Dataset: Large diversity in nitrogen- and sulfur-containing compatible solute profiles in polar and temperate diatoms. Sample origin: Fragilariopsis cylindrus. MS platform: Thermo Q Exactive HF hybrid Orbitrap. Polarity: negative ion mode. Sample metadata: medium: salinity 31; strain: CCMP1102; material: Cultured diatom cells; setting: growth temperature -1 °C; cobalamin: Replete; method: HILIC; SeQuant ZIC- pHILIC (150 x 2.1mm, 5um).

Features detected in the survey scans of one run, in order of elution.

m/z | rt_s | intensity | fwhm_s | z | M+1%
123.055 | 809 | 5.2e5 | 4 | - | -
186.078 | 809 | 4.9e5 | 5 | - | -
133.051 | 809 | 4.9e5 | 4 | - | -
175.062 | 809 | 3.7e5 | 5 | - | -
189.078 | 809 | 3.4e5 | 5 | - | -
121.040 | 809 | 3.1e5 | 6 | - | -
93.033 | 809 | 3.1e5 | 12 | - | -
160.051 | 809 | 3.0e5 | 5 | - | -
144.056 | 809 | 2.9e5 | 11 | - | -
138.970 | 809 | 2.8e5 | 11 | - | -
149.046 | 809 | 2.6e5 | 4 | - | -
173.046 | 809 | 2.4e5 | 19 | - | -
137.035 | 809 | 2.1e5 | 17 | - | -
161.046 | 809 | 2.0e5 | 6 | - | -
116.927 | 810 | 5.6e5 | 13 | - | -
252.915 | 810 | 1.9e5 | 4 | - | -
529.311 | 810 | 1.8e5 | 17 | - | -
118.998 | 810 | 3.2e5 | 13 | - | -
115.075 | 810 | 1.3e5 | 15 | - | -
288.168 | 811 | 4.0e5 | 14 | - | -
91.021 | 811 | 1.2e5 | 5 | - | -
367.036 | 812 | 2.8e5 | 10 | - | -
336.859 | 812 | 2.0e5 | 9 | - | -
87.044 | 812 | 1.4e5 | 14 | - | -
425.081 | 812 | 1.3e5 | 6 | - | -
362.051 | 813 | 3.3e5 | 10 | - | -
238.945 | 814 | 5.4e5 | 7 | - | -
142.972 | 814 | 5.0e5 | 7 | - | -
87.019 | 814 | 1.1e5 | 30 | - | -
97.979 | 815 | 3.6e5 | 8 | - | -
487.289 | 815 | 1.7e5 | 10 | - | -
86.024 | 816 | 3.6e5 | 18 | - | -
61.027 | 816 | 3.4e5 | 21 | - | -
138.066 | 816 | 2.6e5 | 7 | - | -
125.035 | 816 | 2.1e5 | 7 | - | -
84.008 | 816 | 1.6e5 | 9 | - | -
92.024 | 817 | 6.4e5 | 10 | - | -
81.045 | 817 | 6.1e5 | 9 | - | -
148.051 | 817 | 5.5e5 | 7 | - | -
82.040 | 817 | 5.3e5 | 10 | - | -
111.055 | 817 | 3.3e5 | 7 | - | -
124.051 | 817 | 2.9e5 | 7 | - | -
196.885 | 817 | 1.9e5 | 10 | - | -
111.019 | 817 | 1.6e5 | 7 | - | -
66.009 | 819 | 6.2e5 | 10 | - | -
96.713 | 819 | 4.6e5 | 11 | - | -
107.024 | 819 | 4.1e5 | 7 | - | -
162.067 | 819 | 3.3e5 | 7 | - | -
259.840 | 819 | 2.3e5 | 5 | - | -
356.990 | 820 | 6.6e5 | 17 | - | -
107.043 | 820 | 3.3e5 | 11 | - | -
213.073 | 820 | 3.1e5 | 13 | - | -
249.970 | 820 | 2.5e5 | 38 | - | -
96.888 | 821 | 4.4e5 | 7 | - | -
184.007 | 821 | 2.4e5 | 4 | - | -
61.005 | 822 | 3.2e5 | 17 | - | -
227.507 | 823 | 5.7e5 | 19 | - | -
60.979 | 823 | 2.7e5 | 13 | - | -
227.502 | 824 | 3.6e5 | 15 | - | -
218.905 | 824 | 5.1e5 | 10 | - | -
132.029 | 824 | 4.7e5 | 13 | - | -
61.027 | 824 | 4.0e5 | 8 | - | -
314.865 | 825 | 5.0e5 | 5 | - | -
96.985 | 826 | 4.4e5 | 17 | - | -
198.927 | 826 | 4.4e5 | 10 | - | -
198.919 | 827 | 5.9e5 | 14 | - | -
314.877 | 827 | 5.2e5 | 13 | - | -
255.233 | 827 | 4.9e5 | 70 | - | -
97.049 | 827 | 3.5e5 | 7 | - | -
96.870 | 828 | 6.9e5 | 14 | - | -
96.889 | 828 | 6.5e5 | 13 | - | -
82.040 | 828 | 3.6e5 | 7 | - | -
131.035 | 829 | 6.6e5 | 7 | - | -
81.952 | 829 | 5.0e5 | 17 | - | -
136.051 | 829 | 4.7e5 | 7 | - | -
95.951 | 829 | 4.4e5 | 22 | - | -
184.007 | 829 | 4.0e5 | 13 | - | -
100.959 | 830 | 5.4e5 | 16 | - | -
215.074 | 830 | 3.6e5 | 14 | - | -
96.934 | 830 | 3.5e5 | 17 | - | -
236.884 | 831 | 6.4e5 | 25 | - | -
213.073 | 832 | 3.0e5 | 8 | - | -
232.874 | 835 | 4.3e5 | 22 | - | -
61.036 | 835 | 4.0e5 | 41 | - | -
60.957 | 835 | 4.0e5 | 43 | - | -
60.979 | 837 | 3.2e5 | 20 | - | -
61.027 | 837 | 3.1e5 | 19 | - | -
259.840 | 837 | 2.9e5 | 10 | - | -
254.895 | 838 | 4.4e5 | 9 | - | -
73.028 | 839 | 2.1e5 | 13 | - | -
220.939 | 840 | 3.7e5 | 10 | - | -
95.979 | 841 | 2.0e5 | 34 | - | -
505.246 | 841 | 1.7e5 | 21 | - | -
88.039 | 841 | 1.7e5 | 19 | - | -
92.024 | 842 | 6.2e5 | 12 | - | -
68.013 | 842 | 5.8e5 | 14 | - | -
65.997 | 842 | 3.7e5 | 11 | - | -
114.055 | 842 | 1.7e5 | 23 | - | -
123.055 | 843 | 3.4e5 | 17 | - | -
87.019 | 843 | 1.1e5 | 14 | - | -
189.078 | 844 | 2.2e5 | 10 | - | -
314.865 | 844 | 1.1e5 | 6 | - | -
115.039 | 845 | 1.7e5 | 21 | - | -
149.046 | 845 | 1.4e5 | 7 | - | -
137.035 | 845 | 1.3e5 | 17 | - | -
147.067 | 846 | 3.0e5 | 9 | - | -
175.062 | 846 | 2.9e5 | 8 | - | -
159.067 | 846 | 2.7e5 | 12 | - | -
172.062 | 846 | 1.8e5 | 7 | - | -
121.051 | 847 | 6.2e5 | 8 | - | -
118.040 | 847 | 5.5e5 | 12 | - | -
120.056 | 847 | 5.2e5 | 9 | - | -
134.035 | 847 | 4.8e5 | 8 | - | -
171.067 | 847 | 4.8e5 | 9 | - | -
130.040 | 847 | 4.8e5 | 7 | - | -
150.067 | 847 | 4.5e5 | 10 | - | -
122.035 | 847 | 4.0e5 | 7 | - | -
157.051 | 847 | 3.9e5 | 5 | - | -
336.860 | 847 | 3.1e5 | 13 | - | -
121.040 | 847 | 2.4e5 | 9 | - | -
177.078 | 847 | 2.0e5 | 8 | - | -
93.008 | 847 | 1.9e5 | 4 | - | -
90.009 | 847 | 1.8e5 | 11 | - | -
198.078 | 847 | 1.6e5 | 9 | - | -
282.954 | 847 | 1.5e5 | 9 | - | -
173.046 | 847 | 1.4e5 | 10 | - | -
187.062 | 847 | 1.3e5 | 7 | - | -
60.869 | 848 | 6.6e5 | 9 | - | -
163.062 | 848 | 4.1e5 | 9 | - | -
306.998 | 848 | 3.5e5 | 8 | - | -
124.051 | 848 | 2.5e5 | 11 | - | -
160.051 | 848 | 2.1e5 | 5 | - | -
144.056 | 848 | 1.7e5 | 9 | - | -
190.073 | 848 | 1.3e5 | 11 | - | -
288.988 | 849 | 4.9e5 | 7 | - | -
193.024 | 850 | 2.9e5 | 17 | - | -
259.142 | 850 | 2.9e5 | 10 | - | -
61.005 | 850 | 2.5e5 | 14 | - | -
171.910 | 850 | 1.8e5 | 31 | - | -
473.273 | 850 | 1.5e5 | 13 | - | -
210.059 | 851 | 1.3e5 | 13 | - | -
116.934 | 851 | 1.2e5 | 12 | - | -
87.008 | 852 | 5.2e5 | 23 | - | -
173.009 | 852 | 3.5e5 | 17 | - | -
60.957 | 852 | 3.3e5 | 28 | - | -
85.028 | 852 | 3.2e5 | 12 | - | -
60.973 | 852 | 2.7e5 | 12 | - | -
147.029 | 852 | 2.5e5 | 16 | - | -
134.071 | 852 | 1.4e5 | 10 | - | -
78.958 | 852 | 1.3e5 | 7 | - | -
283.265 | 853 | 3.3e5 | 114 | - | -
129.018 | 853 | 3.3e5 | 27 | - | -
60.869 | 854 | 6.7e5 | 17 | - | -
213.074 | 854 | 1.9e5 | 9 | - | -
105.935 | 854 | 1.4e5 | 8 | - | -
118.998 | 855 | 2.7e5 | 48 | - | -
212.989 | 855 | 2.3e5 | 13 | - | -
294.994 | 855 | 2.0e5 | 15 | - | -
100.932 | 855 | 1.3e5 | 14 | - | -
112.998 | 855 | 9.5e4 | 8 | - | -
539.161 | 856 | 5.1e5 | 15 | - | -
114.935 | 857 | 2.2e5 | 37 | - | -
709.114 | 857 | 1.3e5 | 6 | - | -
143.107 | 858 | 1.4e5 | 92 | - | -
305.069 | 859 | 4.3e5 | 10 | - | -
184.985 | 859 | 1.7e5 | 44 | - | -
177.078 | 859 | 2.0e5 | 21 | - | -
90.009 | 859 | 1.7e5 | 15 | - | -
78.958 | 859 | 8.7e4 | 6 | - | -
61.009 | 860 | 1.5e5 | 11 | - | -
330.842 | 860 | 1.0e5 | 7 | - | -
554.124 | 861 | 3.8e5 | 13 | - | -
60.967 | 861 | 2.3e5 | 15 | - | -
189.040 | 862 | 1.8e5 | 17 | - | -
276.558 | 862 | 1.2e5 | 8 | - | -
150.030 | 862 | 1.1e5 | 8 | - | -
133.013 | 864 | 4.1e5 | 54 | - | -
125.035 | 864 | 1.9e5 | 29 | - | -
249.970 | 864 | 1.5e5 | 45 | - | -
68.013 | 866 | 6.0e5 | 7 | - | -
82.040 | 866 | 4.6e5 | 7 | - | -
66.009 | 866 | 3.4e5 | 18 | - | -
818.263 | 866 | 2.9e5 | 11 | - | -
108.019 | 866 | 2.5e5 | 7 | - | -
149.046 | 866 | 2.1e5 | 11 | - | -
137.035 | 866 | 1.8e5 | 11 | - | -
339.905 | 866 | 1.7e5 | 72 | - | -
146.035 | 866 | 1.5e5 | 12 | - | -
61.010 | 866 | 1.4e5 | 6 | - | -
818.765 | 866 | 1.4e5 | 15 | - | -
346.056 | 866 | 1.3e5 | 8 | - | -
161.046 | 866 | 1.3e5 | 13 | - | -
101.060 | 866 | 1.2e5 | 19 | - | -
173.083 | 867 | 2.1e5 | 12 | - | -
173.046 | 867 | 1.7e5 | 10 | - | -
187.062 | 867 | 1.7e5 | 13 | - | -
119.024 | 867 | 1.7e5 | 13 | - | -
61.017 | 867 | 1.6e5 | 6 | - | -
115.075 | 867 | 1.5e5 | 37 | - | -
482.139 | 867 | 1.4e5 | 12 | - | -
134.071 | 867 | 1.2e5 | 8 | - | -
209.009 | 868 | 6.0e5 | 14 | - | -
175.024 | 868 | 4.9e5 | 14 | - | -
309.856 | 868 | 1.0e5 | 16 | - | -
61.998 | 869 | 2.1e5 | 13 | - | -
84.008 | 869 | 1.6e5 | 19 | - | -
87.019 | 869 | 1.5e5 | 40 | - | -
80.011 | 869 | 1.2e5 | 7 | - | -
60.869 | 870 | 6.9e5 | 9 | - | -
149.008 | 870 | 4.6e5 | 37 | - | -
214.081 | 870 | 1.3e5 | 27 | - | -
165.019 | 871 | 3.9e5 | 28 | - | -
312.856 | 872 | 1.3e5 | 26 | - | -
141.001 | 872 | 1.0e5 | 16 | - | -
260.126 | 873 | 2.2e5 | 18 | - | -
91.021 | 873 | 1.3e5 | 18 | - | -
65.997 | 874 | 2.8e5 | 16 | - | -
579.290 | 876 | 3.0e5 | 14 | - | -
238.870 | 877 | 1.6e5 | 18 | - | -
73.028 | 877 | 1.4e5 | 59 | - | -
61.027 | 878 | 3.1e5 | 7 | - | -
899.290 | 878 | 2.8e5 | 11 | 2 | 77
227.507 | 878 | 2.0e5 | 19 | - | -
237.125 | 878 | 1.1e5 | 19 | - | -
60.869 | 879 | 7.6e5 | 9 | - | -
117.018 | 879 | 3.4e5 | 11 | - | -
88.039 | 879 | 1.6e5 | 56 | - | -
60.977 | 880 | 1.9e5 | 7 | - | -
146.045 | 880 | 1.8e5 | 12 | - | -
237.871 | 880 | 1.6e5 | 19 | - | -
238.891 | 880 | 1.4e5 | 49 | - | -
60.957 | 881 | 3.2e5 | 16 | - | -
158.934 | 882 | 2.5e5 | 62 | - | -
137.035 | 882 | 2.2e5 | 19 | - | -
115.039 | 882 | 1.7e5 | 33 | - | -
133.040 | 882 | 1.7e5 | 8 | - | -
120.056 | 883 | 7.6e5 | 4 | - | -
130.040 | 883 | 7.5e5 | 6 | - | -
122.035 | 883 | 6.4e5 | 4 | - | -
134.035 | 883 | 6.3e5 | 4 | - | -
105.045 | 883 | 6.1e5 | 6 | - | -
171.067 | 883 | 5.9e5 | 4 | - | -
136.051 | 883 | 5.4e5 | 5 | - | -
157.051 | 883 | 5.4e5 | 7 | - | -
186.078 | 883 | 4.8e5 | 7 | - | -
150.066 | 883 | 4.1e5 | 9 | - | -
147.067 | 883 | 4.0e5 | 4 | - | -
124.051 | 883 | 3.8e5 | 8 | - | -
99.019 | 883 | 3.3e5 | 4 | - | -
110.035 | 883 | 3.1e5 | 6 | - | -
210.059 | 883 | 2.9e5 | 17 | - | -
119.024 | 883 | 2.5e5 | 4 | - | -
144.056 | 883 | 2.3e5 | 16 | - | -
97.040 | 883 | 2.2e5 | 16 | - | -
146.035 | 883 | 1.8e5 | 9 | - | -
173.046 | 883 | 1.8e5 | 9 | - | -
234.872 | 883 | 1.4e5 | 20 | - | -
133.059 | 883 | 1.3e5 | 6 | - | -
185.083 | 883 | 1.1e5 | 11 | - | -
61.017 | 884 | 2.7e5 | 47 | - | -
240.871 | 884 | 2.0e5 | 16 | - | -
223.025 | 884 | 1.8e5 | 12 | - | -
111.019 | 884 | 1.6e5 | 31 | - | -
95.975 | 884 | 1.0e5 | 7 | - | -
386.034 | 885 | 4.6e5 | 8 | - | -
61.005 | 885 | 2.6e5 | 26 | - | -
227.503 | 885 | 1.9e5 | 10 | - | -
224.906 | 885 | 1.2e5 | 11 | - | -
88.003 | 885 | 1.1e5 | 9 | - | -
205.160 | 886 | 6.1e5 | 705 | - | -
537.268 | 886 | 3.9e5 | 19 | - | -
114.935 | 886 | 1.8e5 | 12 | - | -
78.958 | 886 | 1.5e5 | 22 | - | -
80.011 | 886 | 1.1e5 | 8 | - | -
214.081 | 888 | 2.8e5 | 22 | - | -
79.956 | 888 | 1.9e5 | 9 | - | -
166.054 | 888 | 1.8e5 | 38 | - | -
174.937 | 888 | 1.6e5 | 9 | - | -
259.141 | 888 | 1.2e5 | 10 | - | -
60.869 | 889 | 6.8e5 | 8 | - | -
61.027 | 889 | 2.9e5 | 16 | - | -
222.915 | 889 | 1.8e5 | 12 | - | -
157.123 | 890 | 2.2e5 | 37 | - | -
138.019 | 890 | 1.0e5 | 11 | - | -
210.034 | 892 | 9.8e4 | 4 | - | -
114.935 | 892 | 2.0e5 | 8 | - | -
99.925 | 892 | 1.3e5 | 6 | - | -
313.004 | 893 | 3.1e5 | 23 | - | -
148.952 | 893 | 1.2e5 | 6 | - | -
192.910 | 894 | 1.8e5 | 50 | - | -
117.928 | 894 | 1.8e5 | 48 | - | -
173.083 | 894 | 1.7e5 | 14 | - | -
240.871 | 894 | 1.2e5 | 6 | - | -
88.003 | 894 | 1.0e5 | 10 | - | -
107.043 | 895 | 4.8e5 | 7 | - | -
190.073 | 895 | 2.1e5 | 18 | - | -
227.505 | 895 | 2.0e5 | 18 | - | -
161.046 | 895 | 1.9e5 | 8 | - | -
72.008 | 895 | 1.5e5 | 7 | - | -
161.083 | 895 | 1.2e5 | 17 | - | -
427.054 | 895 | 1.1e5 | 12 | - | -
118.040 | 896 | 6.5e5 | 8 | - | -
187.062 | 896 | 2.9e5 | 17 | - | -
160.051 | 896 | 2.6e5 | 17 | - | -
119.024 | 896 | 2.3e5 | 11 | - | -
183.067 | 896 | 1.2e5 | 10 | - | -
91.021 | 896 | 1.1e5 | 10 | - | -
201.078 | 897 | 1.0e5 | 11 | - | -
237.124 | 897 | 9.9e4 | 12 | - | -
60.869 | 898 | 6.8e5 | 9 | - | -
194.905 | 898 | 4.0e5 | 31 | - | -
114.935 | 898 | 2.0e5 | 23 | - | -
249.970 | 898 | 1.6e5 | 27 | - | -
60.974 | 898 | 1.5e5 | 12 | - | -
122.967 | 898 | 1.3e5 | 6 | - | -
101.060 | 898 | 1.2e5 | 10 | - | -
61.027 | 899 | 2.7e5 | 16 | - | -
94.029 | 899 | 1.3e5 | 14 | - | -
465.001 | 900 | 1.3e5 | 10 | - | -
110.024 | 900 | 1.1e5 | 22 | - | -
96.976 | 901 | 1.8e5 | 99 | - | -
516.280 | 901 | 1.8e5 | 17 | - | -
222.915 | 901 | 1.7e5 | 27 | - | -
171.012 | 901 | 9.2e4 | 12 | - | -
120.056 | 902 | 6.8e5 | 20 | - | -
144.056 | 902 | 2.6e5 | 7 | - | -
133.040 | 902 | 2.2e5 | 15 | - | -
89.013 | 902 | 1.9e5 | 12 | - | -
545.289 | 902 | 1.7e5 | 26 | - | -
164.082 | 903 | 1.4e5 | 18 | - | -
138.019 | 903 | 1.3e5 | 13 | - | -
103.998 | 904 | 1.3e5 | 16 | - | -
544.286 | 905 | 6.6e5 | 23 | - | -
60.957 | 905 | 3.3e5 | 30 | - | -
194.927 | 906 | 5.4e5 | 6 | - | -
141.001 | 906 | 1.4e5 | 43 | - | -
188.939 | 906 | 8.1e4 | 6 | - | -
60.979 | 908 | 3.0e5 | 34 | - | -
173.083 | 908 | 2.3e5 | 12 | - | -
113.023 | 908 | 7.8e4 | 6 | - | -
112.998 | 909 | 9.6e4 | 21 | - | -
99.925 | 910 | 1.5e5 | 9 | - | -
115.039 | 910 | 1.4e5 | 14 | - | -
82.040 | 911 | 6.2e5 | 7 | - | -
108.019 | 911 | 3.9e5 | 12 | - | -
140.046 | 911 | 2.8e5 | 10 | - | -
67.029 | 911 | 2.6e5 | 7 | - | -
166.061 | 911 | 2.1e5 | 8 | - | -
127.050 | 911 | 1.5e5 | 9 | - | -
139.051 | 911 | 1.5e5 | 9 | - | -
115.075 | 911 | 1.4e5 | 15 | - | -
120.019 | 911 | 1.2e5 | 10 | - | -
80.011 | 911 | 1.1e5 | 5 | - | -
135.030 | 911 | 1.0e5 | 12 | - | -
148.952 | 911 | 8.9e4 | 9 | - | -
116.934 | 911 | 8.8e4 | 6 | - | -
416.227 | 911 | 1.8e5 | 18 | - | -
113.035 | 911 | 1.8e5 | 23 | - | -
85.028 | 911 | 1.1e5 | 8 | - | -
88.003 | 911 | 1.0e5 | 6 | - | -
60.869 | 912 | 7.5e5 | 6 | - | -
374.205 | 912 | 2.0e5 | 10 | - | -
66.009 | 913 | 6.1e5 | 6 | - | -
110.035 | 913 | 5.5e5 | 11 | - | -
137.035 | 913 | 2.8e5 | 19 | - | -
146.071 | 913 | 2.6e5 | 12 | - | -
69.008 | 913 | 2.4e5 | 11 | - | -
146.035 | 913 | 2.2e5 | 12 | - | -
164.046 | 913 | 2.1e5 | 7 | - | -
135.055 | 913 | 1.5e5 | 17 | - | -
108.056 | 913 | 1.5e5 | 9 | - | -
191.057 | 913 | 1.3e5 | 8 | - | -
154.947 | 913 | 1.2e5 | 25 | - | -
200.094 | 913 | 1.2e5 | 11 | - | -
135.067 | 913 | 1.0e5 | 9 | - | -
224.906 | 913 | 8.6e4 | 8 | - | -
101.060 | 914 | 1.3e5 | 5 | - | -
100.039 | 914 | 1.2e5 | 7 | - | -
118.040 | 915 | 7.6e5 | 14 | - | -
105.045 | 915 | 7.5e5 | 13 | - | -
130.040 | 915 | 7.3e5 | 9 | - | -
90.009 | 915 | 7.1e5 | 5 | - | -
171.067 | 915 | 6.8e5 | 7 | - | -
157.051 | 915 | 5.4e5 | 12 | - | -
159.067 | 915 | 5.3e5 | 8 | - | -
93.008 | 915 | 4.7e5 | 6 | - | -
216.089 | 915 | 3.1e5 | 7 | - | -
503.267 | 915 | 2.7e5 | 22 | - | -
133.040 | 915 | 2.7e5 | 6 | - | -
198.078 | 915 | 2.4e5 | 17 | - | -
184.062 | 915 | 2.1e5 | 18 | - | -
152.046 | 915 | 1.9e5 | 10 | - | -
185.083 | 915 | 1.9e5 | 10 | - | -
105.935 | 915 | 1.8e5 | 14 | - | -
586.308 | 915 | 1.8e5 | 18 | - | -
165.078 | 915 | 1.7e5 | 9 | - | -
178.061 | 915 | 1.5e5 | 8 | - | -
87.019 | 915 | 1.4e5 | 13 | - | -
61.010 | 915 | 1.4e5 | 9 | - | -
123.055 | 916 | 5.2e5 | 13 | - | -
